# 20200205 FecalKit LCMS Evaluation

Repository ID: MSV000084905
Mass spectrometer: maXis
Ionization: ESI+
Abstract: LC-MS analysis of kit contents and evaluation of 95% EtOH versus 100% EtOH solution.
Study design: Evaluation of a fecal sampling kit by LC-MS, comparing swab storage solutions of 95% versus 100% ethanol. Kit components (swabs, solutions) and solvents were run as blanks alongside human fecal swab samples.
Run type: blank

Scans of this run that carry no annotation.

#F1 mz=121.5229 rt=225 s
81.9305	50
84.9299	55
88.9762	61
90.9111	50
92.8721	47
97.9237	47
100.9879	80
103.9843	80
106.9895	100
109.9163	53

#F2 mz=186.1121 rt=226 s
76.9722	5
84.9296	10
89.0104	10
102.9965	5
127.0679	22
128.0692	8
132.0138	5
143.9729	8
145.0824	61
161.9856	9
163.0934	100
163.9263	10
181.1051	6
186.1131	31

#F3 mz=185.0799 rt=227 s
99.0361	12
101.9210	8
127.0707	35
127.9548	8
142.9507	9
143.9722	15
145.0813	100
154.0150	8
161.0804	8
161.9884	11
163.0961	33
175.0256	7
181.1022	9
185.0768	12

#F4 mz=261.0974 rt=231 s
114.8887	14
155.9734	15
163.0682	24
181.8952	15
185.9505	12
200.8601	13
215.0021	14
219.7485	13
220.0007	14
244.2269	15
246.9099	19
250.9615	19
256.9456	13
261.0982	100

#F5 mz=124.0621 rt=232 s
83.0307	8
84.9285	4
100.9202	9
124.0618	100

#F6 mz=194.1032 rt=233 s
128.9606	10
135.0199	21
147.0058	8
148.8967	7
149.0358	10
151.9240	12
151.9601	12
162.9929	9
164.9663	9
165.0374	8
166.0739	10
170.0207	13
182.0698	9
194.0995	100

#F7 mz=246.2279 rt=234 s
88.0457	11
122.9582	7
124.0635	48
148.8795	7
156.9984	6
160.9692	6
162.9784	6
179.0846	7
203.9305	7
212.8442	6
218.9616	9
219.9338	7
240.8415	6
246.2291	100

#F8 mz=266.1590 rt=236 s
89.0305	7
97.0733	6
138.9790	6
168.9301	10
195.9249	7
204.8693	6
207.0838	8
209.0600	13
221.0999	8
241.0127	7
241.9262	7
243.0887	6
254.9687	9
266.1588	100

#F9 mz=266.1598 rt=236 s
112.9640	16
121.0774	9
128.9613	7
136.9059	9
169.9505	7
175.0168	9
179.0393	10
181.8838	8
182.8625	13
198.9436	8
222.0508	9
234.9026	8
246.0957	8
266.1581	100

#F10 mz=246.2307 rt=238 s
88.0481	2
102.0621	5
106.0619	4
116.0138	2
123.0478	2
124.0624	25
127.0526	2
129.0399	2
150.9901	2
158.9613	2
169.0663	2
203.0916	2
228.0073	3
246.2285	100

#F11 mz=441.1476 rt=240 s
123.0580	12
162.9018	15
176.9874	15
193.0996	12
259.0349	13
293.0167	16
312.9873	18
330.1820	15
377.4352	16
394.0109	13
405.4849	14
438.2301	12
439.4476	13
441.1467	100

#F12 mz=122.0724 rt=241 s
81.0373	4
81.9080	7
84.9305	5
84.9692	2
95.9245	5
97.9832	7
99.9201	16
111.9459	6
113.9341	29
117.9738	4
122.0715	100

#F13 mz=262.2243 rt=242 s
122.0572	12
135.9059	14
140.9648	11
158.9736	11
189.0120	14
198.9298	12
203.0458	18
205.0897	11
205.8535	11
214.2024	20
220.9027	11
247.9665	16
253.9544	12
262.2233	100

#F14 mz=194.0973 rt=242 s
113.9112	4
117.8744	5
123.0131	5
124.9419	4
135.0204	19
146.9568	5
152.9397	6
152.9967	5
153.9250	10
168.9612	4
169.9380	7
172.0171	6
184.9659	4
194.0998	100

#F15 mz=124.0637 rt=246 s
83.0296	5
84.9281	10
99.9184	8
101.9139	5
114.9421	6
124.0623	100

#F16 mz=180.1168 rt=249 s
80.9603	6
84.9289	9
98.9503	7
123.0538	5
124.9651	7
125.9671	14
133.0410	12
138.9837	8
139.9405	9
143.9696	13
152.9335	10
174.9373	12
180.1180	100

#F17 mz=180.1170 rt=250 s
84.9303	9
95.9444	16
97.0395	9
98.9570	10
114.9636	9
123.0167	15
123.0569	9
127.9352	12
135.0937	8
137.0565	8
151.0253	11
167.9558	9
176.9615	9
180.1171	100

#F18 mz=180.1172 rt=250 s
83.0193	6
105.0049	6
115.9775	6
119.0606	8
123.0171	7
137.0046	5
137.9020	17
155.9564	7
157.9956	10
158.9495	4
162.9161	5
170.9475	14
171.9943	8
180.1177	100

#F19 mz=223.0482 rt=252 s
107.9404	13
119.0249	16
134.9186	12
148.9927	13
158.9488	12
166.0652	16
171.0100	12
175.9449	12
190.9826	24
205.0075	18
207.0162	100
208.0182	66
208.9933	24
223.0472	67

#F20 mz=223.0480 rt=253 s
134.0232	8
148.9884	8
152.9300	14
159.9435	7
178.1028	7
178.9811	9
190.9825	39
191.9812	11
199.9769	7
207.0150	95
208.0196	22
208.9979	27
214.9155	11
223.0485	100

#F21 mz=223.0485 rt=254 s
129.9543	8
149.0217	9
162.9532	8
177.9858	9
182.9483	11
190.9844	31
191.0240	8
192.9777	8
205.0677	8
207.0170	62
208.0200	17
208.9938	27
218.8916	9
223.0492	100

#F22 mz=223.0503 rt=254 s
84.9312	17
122.9247	12
168.0920	10
171.0486	16
174.0249	11
176.9960	13
190.9832	22
195.1228	10
207.0183	30
208.9961	35
212.0881	10
216.9624	10
218.9256	11
223.0488	100

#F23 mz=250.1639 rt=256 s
97.0382	8
137.0079	7
148.9908	15
166.9589	6
181.0156	9
188.9359	8
189.0604	6
193.0627	7
194.9978	7
199.9130	7
205.0281	7
220.0721	7
233.0597	8
250.1652	100

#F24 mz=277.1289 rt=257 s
84.9292	7
91.0256	6
102.9553	6
125.0339	10
194.8415	6
194.9204	7
203.9181	7
209.9237	6
211.9676	6
219.0847	7
237.9547	6
254.9382	8
258.8915	8
277.1300	100

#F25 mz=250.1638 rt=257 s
84.9301	11
139.9800	10
149.9749	13
152.9984	10
162.8951	9
170.8400	11
181.0011	10
184.9747	9
186.9756	10
212.9088	12
219.9696	10
226.0348	12
226.0993	11
250.1659	100

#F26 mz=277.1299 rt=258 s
80.9159	9
172.0141	12
194.8450	12
195.8918	11
198.9442	13
210.1484	9
211.9687	25
212.8651	10
229.9811	22
231.9409	10
232.1151	8
232.8934	10
255.1290	8
277.1315	100

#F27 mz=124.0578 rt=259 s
83.0292	100
100.9274	49
103.9834	52
104.0025	68
112.9828	45
120.0123	70
120.9555	42
121.9977	49

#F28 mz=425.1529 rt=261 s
136.8963	14
194.9539	9
208.0656	8
218.8403	9
280.1196	8
292.9863	10
295.1377	8
304.1776	10
324.0038	8
340.8665	9
344.9142	9
369.4362	9
423.2041	10
425.1523	100

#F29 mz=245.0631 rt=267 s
105.0406	10
115.0116	17
116.8992	10
124.0584	17
150.9908	20
161.9867	11
165.8803	10
176.9656	10
202.0959	12
204.9536	11
226.8960	17
227.2157	10
228.9384	11
245.0655	100

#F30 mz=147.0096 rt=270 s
76.8986	6
84.9283	8
90.8722	7
103.0190	8
104.9781	4
105.9772	25
106.9483	8
110.9730	11
115.9351	9
123.9898	100
133.9814	8
137.0320	12
145.0807	8
147.0083	40

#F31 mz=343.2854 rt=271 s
110.0434	12
125.0375	11
145.0330	16
155.0141	11
178.8705	13
196.8846	12
206.8907	12
211.1924	11
229.0177	11
240.2184	100
241.2207	53
252.7915	12
327.2494	11
329.1134	11

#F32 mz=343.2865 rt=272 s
240.2184	100
241.2216	20
246.1116	3
326.2473	5
343.2871	16

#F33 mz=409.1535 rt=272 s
80.9178	12
138.9608	11
201.8415	11
223.1080	10
224.8960	10
256.9716	14
313.2025	10
316.0733	12
326.7932	11
333.0196	12
351.8911	10
385.9168	16
389.8648	13
409.1552	100

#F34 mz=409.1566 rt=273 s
156.9876	8
174.9808	8
236.9196	8
258.0242	8
276.8550	9
285.8962	8
292.1915	9
292.9091	9
331.9608	8
340.4221	8
359.2421	12
359.9978	9
374.8489	9
409.1557	100

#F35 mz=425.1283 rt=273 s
152.8648	7
167.0471	7
185.9087	11
190.8073	9
231.0439	8
283.1568	11
286.8832	8
313.9985	7
326.9877	11
369.3639	8
382.9724	8
400.4870	8
423.2246	14
425.1294	100

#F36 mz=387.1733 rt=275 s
93.0417	4
105.0428	100
106.0452	12
121.0396	19
129.0302	4
147.0426	4
387.1683	8

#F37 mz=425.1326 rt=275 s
140.8905	11
148.9913	15
150.9596	11
156.0504	11
171.0783	12
179.0858	16
255.1035	11
285.9863	12
345.9817	15
348.9152	11
365.2188	10
366.9390	14
420.3907	12
425.1352	100

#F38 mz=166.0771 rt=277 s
84.9295	100
86.0291	4
102.9427	7
124.0613	3
125.9624	29
126.9642	3
130.9764	8
143.9733	17
147.0587	5
148.9920	10
151.9452	5
166.0782	9

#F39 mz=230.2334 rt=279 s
84.9335	6
97.9389	5
111.0562	6
136.9240	5
170.9468	6
188.8693	6
190.9971	8
195.1158	5
202.9299	5
203.0887	7
212.1390	6
214.9002	7
218.0504	7
230.2307	100

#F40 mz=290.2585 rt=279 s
82.9175	9
90.9482	22
125.0358	6
131.0076	7
140.9867	6
202.9365	6
205.9526	7
235.8633	7
242.2334	39
249.1292	9
250.9776	8
264.9937	7
288.2337	6
290.2558	100

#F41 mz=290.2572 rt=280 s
118.8975	6
122.0591	10
156.9961	6
183.0884	6
190.9817	6
201.0949	6
209.0067	6
211.8462	6
212.9667	6
216.0314	7
217.8077	6
242.2359	16
266.9254	8
290.2568	100

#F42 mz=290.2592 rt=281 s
90.9457	10
114.9458	5
115.0453	7
118.0581	6
119.0230	5
123.0543	7
156.9929	6
188.8988	6
196.8839	5
200.1133	6
230.9166	6
233.1314	6
242.2329	37
290.2580	100

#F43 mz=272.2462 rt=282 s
83.0182	22
188.9019	47
197.0569	19
201.8733	20
206.9225	27
226.1148	30
229.9279	19
230.9041	26
230.9460	25
242.9106	20
249.9721	20
251.0815	20
254.2338	100
256.2473	30

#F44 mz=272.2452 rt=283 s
88.0446	27
112.9664	44
125.0688	25
126.9458	21
131.0112	25
176.9814	21
178.8914	21
185.8857	24
225.0448	30
230.2193	24
254.2347	100
255.2399	31
256.2462	35
272.2442	99

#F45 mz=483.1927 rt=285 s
111.0914	15
164.9693	13
189.9344	13
257.9671	14
349.2742	14
436.1971	34
439.1154	13
442.1123	13
444.9276	13
447.4407	13
449.1347	13
461.7971	14
481.2341	18
483.1935	100

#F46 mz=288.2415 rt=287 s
83.0543	5
85.0741	4
88.0462	57
106.0594	20
109.0737	5
116.0473	4
156.0080	4
169.9522	5
179.0847	4
191.9658	4
220.9156	8
227.1821	33
286.3086	5
288.2397	100

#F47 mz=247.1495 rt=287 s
101.0323	13
124.0651	100
130.9766	28
156.8701	11
165.0912	11
178.9968	13
191.0478	12
199.0416	13
206.8733	13
207.1219	11
210.9900	14
216.0931	13
221.1310	11
238.8614	11

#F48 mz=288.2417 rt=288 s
88.0457	51
106.0594	13
107.0616	4
108.9734	5
176.9895	4
188.9836	3
204.8699	7
227.1876	33
228.1843	14
241.0475	3
243.1093	4
273.0070	4
280.9416	3
288.2423	100

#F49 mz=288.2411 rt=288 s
88.0461	53
89.0491	5
96.0588	3
106.0590	7
188.9929	3
212.9479	2
227.1857	47
228.1885	10
230.9100	4
231.0153	2
259.9319	3
272.2301	3
272.8614	3
288.2431	100

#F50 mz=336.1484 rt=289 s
81.0392	9
118.9055	9
124.0874	31
125.0836	10
136.0300	67
138.0303	14
270.9520	11
277.1662	10
294.9655	10
305.3723	9
314.1528	11
328.3978	10
334.2971	9
336.1470	100

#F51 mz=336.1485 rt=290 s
82.9826	11
95.0205	9
123.0174	9
136.0284	100
138.0417	15
167.0320	12
179.8884	10
190.8638	9
232.9094	14
240.9271	10
242.1247	19
310.9958	10
334.1527	20
336.1474	59

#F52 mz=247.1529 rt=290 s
84.9277	8
111.0583	11
119.0245	10
124.0622	100
134.0223	9
140.9174	8
142.0368	13
154.8661	9
158.9023	9
160.8993	9
174.1308	11
180.9964	13
245.0899	9
247.1505	21

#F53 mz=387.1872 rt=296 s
83.0223	8
98.9572	8
105.0428	8
174.9971	59
181.0088	11
215.1336	8
269.1889	7
274.9903	8
275.0484	18
304.6732	8
331.1204	96
332.1240	22
345.4266	7
387.1849	100

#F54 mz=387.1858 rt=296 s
83.0195	5
119.0219	4
126.9818	4
129.0291	5
136.0221	4
174.9940	41
176.0014	4
179.0925	5
231.0661	7
267.1101	4
275.0584	7
331.1225	100
332.1215	20
387.1848	49

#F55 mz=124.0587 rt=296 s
83.0286	7
92.9923	5
124.0620	100

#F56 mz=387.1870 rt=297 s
174.9995	39
175.9969	9
224.8905	8
228.0413	8
252.1219	8
258.0514	7
273.1601	10
275.0520	18
331.1177	100
332.1223	7
340.0965	8
367.0131	7
385.1805	9
387.1859	67

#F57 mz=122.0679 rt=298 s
81.9113	4
82.9521	5
90.9237	4
99.9192	9
103.9828	4
106.9915	5
107.0884	7
113.9366	39
122.0709	100

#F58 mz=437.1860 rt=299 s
124.0169	10
224.8943	9
239.1434	11
289.8835	10
290.8502	11
294.8836	9
298.9414	14
319.8156	11
375.8951	13
381.2060	10
392.8403	14
392.9621	9
404.4765	10
437.1891	100

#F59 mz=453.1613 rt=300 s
201.8667	11
223.0588	14
249.9061	16
253.1301	11
292.8511	13
315.9418	10
321.0499	12
363.3821	11
371.3823	11
373.8600	11
375.8493	11
391.2538	14
408.3758	14
453.1640	100

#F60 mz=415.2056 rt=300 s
105.0453	3
119.0602	100
120.0626	10
133.0401	7
135.0569	12
136.0600	4
147.0437	11
187.0491	3
205.8921	3
248.9144	3
281.1317	4
318.9587	3
375.8931	3
395.4720	4

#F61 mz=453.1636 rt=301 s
184.9700	8
194.9833	13
268.2585	10
268.8839	10
283.1337	9
330.9269	10
334.8711	10
352.8879	12
359.2404	9
365.2641	11
365.9772	8
375.2002	11
389.8560	13
453.1624	100

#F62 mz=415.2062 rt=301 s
119.0605	100
120.0638	9
121.0635	6
123.0161	7
130.9752	6
135.0584	11
263.8446	7
271.8485	7
314.8184	7
355.2478	6
362.7086	6
370.8579	7
377.0098	6
415.2090	13

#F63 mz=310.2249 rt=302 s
111.0510	7
137.0349	7
142.9133	19
145.9987	9
190.8326	9
190.9109	7
195.0277	7
209.0656	8
249.1675	10
286.0547	7
293.1584	9
308.1414	8
308.2215	7
310.2248	100

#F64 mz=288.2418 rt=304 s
88.0460	40
106.0594	100
107.0626	5
227.1855	23
228.1895	4
270.2298	6
288.2421	82

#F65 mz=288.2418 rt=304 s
88.0461	37
95.0574	3
106.0593	100
107.0636	5
227.1852	17
270.2306	4
288.2420	76

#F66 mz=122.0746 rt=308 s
80.9145	3
81.0404	3
82.9532	3
87.9978	4
88.9763	3
95.9289	4
108.9873	3
109.9183	3
113.9364	12
122.0716	100

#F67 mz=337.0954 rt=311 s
84.9268	6
135.0546	7
136.8736	7
169.9819	6
175.0608	6
206.9848	6
223.8363	8
263.9705	6
289.9171	6
313.9298	7
321.1139	6
330.9036	6
335.1743	17
337.0952	100

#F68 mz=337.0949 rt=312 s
86.0654	6
120.9625	4
130.9782	4
214.8133	5
217.9424	6
228.0445	5
233.9618	5
243.0262	5
277.1722	5
293.1339	5
301.0024	4
313.2139	5
335.2102	5
337.0938	100

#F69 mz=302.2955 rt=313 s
126.9497	9
132.9356	11
149.0342	6
177.0854	11
189.9873	8
192.8987	9
211.0715	6
225.0044	7
228.0792	7
238.1650	9
238.8575	7
252.1072	12
262.9196	7
302.2939	100

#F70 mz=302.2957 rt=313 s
101.0309	7
102.0646	8
134.9425	8
185.1202	11
202.9721	10
206.9543	8
216.9317	8
254.9270	9
256.8703	8
264.9211	19
282.8802	8
286.9027	10
292.1243	8
302.2919	100

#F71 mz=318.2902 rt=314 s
123.0961	11
130.9796	15
132.0797	13
143.0737	11
199.1118	12
214.9790	11
253.0193	11
258.9305	10
275.0865	10
276.9127	12
276.9570	13
283.0345	11
285.0007	12
318.2918	100

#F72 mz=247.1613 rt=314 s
113.9634	9
124.0623	100
125.0580	8
125.9711	9
139.0544	7
144.9670	6
152.9237	7
166.9086	6
211.9366	10
213.1262	9
219.9394	12

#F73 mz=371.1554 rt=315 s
76.9743	55
109.0773	46
175.0647	44
268.2494	93
290.9191	54
308.9820	46
318.9933	49
319.9803	51
332.9220	44
334.0552	47
347.2016	53
359.9931	49
369.2726	79
371.1525	100

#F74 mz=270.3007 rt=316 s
85.0353	60
94.0370	49
126.9844	57
135.0950	49
156.9069	76
172.9689	49
186.2095	100
188.9000	49
213.1008	56
218.9157	56
239.9514	47
249.0467	46
251.1140	46
262.1104	74

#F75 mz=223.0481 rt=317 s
80.9173	10
142.9341	7
160.9666	10
161.0326	7
163.0632	7
171.9410	7
176.9685	11
182.9092	8
207.0160	50
208.0186	16
208.0717	7
209.9969	7
211.0671	6
223.0486	100

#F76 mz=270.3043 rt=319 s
95.0608	12
139.9700	10
149.0392	11
186.2022	21
188.9025	14
206.9135	15
222.9225	10
229.8877	9
235.1839	11
239.1399	14
244.8934	11
251.9312	11
253.1548	9
270.3045	100

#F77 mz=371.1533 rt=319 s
94.9883	9
106.0489	12
175.0003	13
310.9026	12
313.1554	9
326.0112	10
328.1977	12
332.8494	10
337.9866	9
338.9875	16
343.0916	10
348.9879	16
369.1466	9
371.1546	100

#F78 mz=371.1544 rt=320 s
107.0599	9
147.0471	9
164.9714	8
229.9046	12
287.0516	9
309.1790	8
313.9270	7
324.7899	8
329.8988	7
335.1021	8
358.0049	7
360.9299	7
369.2653	13
371.1537	100

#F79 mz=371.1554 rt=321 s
94.9834	10
150.9643	10
153.0048	9
155.0619	9
179.1226	10
250.9034	8
253.2089	8
281.8406	9
281.9194	8
287.0984	15
291.9817	9
331.6683	8
351.9340	9
371.1536	100

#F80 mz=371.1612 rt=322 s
99.9613	14
181.0669	17
212.0677	11
243.0945	17
246.9088	11
265.9604	13
267.9673	11
285.9175	11
313.2789	11
317.1254	15
320.8829	15
338.8267	13
344.8848	13
371.1574	100

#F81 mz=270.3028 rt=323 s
97.9595	4
135.0142	3
135.1005	4
184.1853	3
186.2043	18
206.9075	4
211.0770	5
217.1370	3
230.9059	3
231.1209	3
239.0517	5
250.9147	4
255.9364	3
270.3023	100

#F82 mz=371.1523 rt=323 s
187.9778	10
216.9794	7
222.9584	6
247.1590	7
297.9821	7
306.0414	6
322.9816	7
332.9563	6
334.8468	7
335.8487	7
338.9935	12
339.6979	8
346.2014	8
371.1563	100

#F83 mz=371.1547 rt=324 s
79.0225	9
100.9422	8
201.0325	10
267.8916	8
304.7999	8
316.8863	10
328.9886	13
337.9935	8
340.3529	7
348.0008	10
351.0111	10
360.0583	8
369.1799	8
371.1573	100

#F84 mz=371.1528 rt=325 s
97.0671	44
152.9963	57
204.9509	55
206.1235	56
224.1163	43
283.9008	56
284.8970	47
298.9760	46
310.9826	49
328.9931	65
331.9405	51
347.1312	44
348.8624	100
348.9931	48

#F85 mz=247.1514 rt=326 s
114.8915	9
124.0617	100
125.0623	14
132.8645	8
132.9055	8
155.9584	8
182.8899	6
187.9660	10
194.1212	11
221.1363	9
224.8271	9
225.1070	7
225.8479	10
233.0846	8

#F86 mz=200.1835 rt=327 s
74.9447	5
76.8956	5
88.0469	4
117.9119	6
125.9460	5
125.9716	5
159.9528	6
165.0703	6
176.9494	4
177.9398	6
177.9658	7
178.8738	5
181.9623	7
200.1839	100

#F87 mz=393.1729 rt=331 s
178.8681	13
201.0565	13
221.0990	13
249.0931	12
277.1254	13
303.1770	14
305.9897	18
317.0696	13
354.9019	18
361.4179	13
383.9576	13
391.1401	100
391.2141	19
393.1764	98

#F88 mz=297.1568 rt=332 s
93.0435	9
99.9567	12
180.0540	8
186.9146	16
188.9662	8
205.0241	10
214.8999	9
218.0855	9
238.8524	8
240.0195	8
275.8792	8
286.1263	8
295.1371	11
297.1586	100

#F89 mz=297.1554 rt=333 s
82.0435	8
107.0571	6
123.0146	10
196.1285	8
203.0522	7
214.9088	13
232.9163	6
237.0972	7
251.1362	9
254.8602	8
256.1129	6
277.1093	8
285.0741	8
297.1558	100

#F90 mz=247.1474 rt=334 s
84.9281	17
97.9645	15
107.0289	11
124.0625	100
148.0625	12
153.0253	15
168.0253	12
170.0201	11
189.0909	12
201.9306	13
206.0932	12
206.1217	21
221.1344	19
222.9081	14

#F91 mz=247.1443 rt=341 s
108.9674	10
124.0610	100
138.9440	11
157.9835	9
160.9051	9
177.1085	13
182.9782	8
186.9508	11
187.9689	8
188.9422	9
189.0295	8
190.0984	11
193.0941	12
193.8820	12
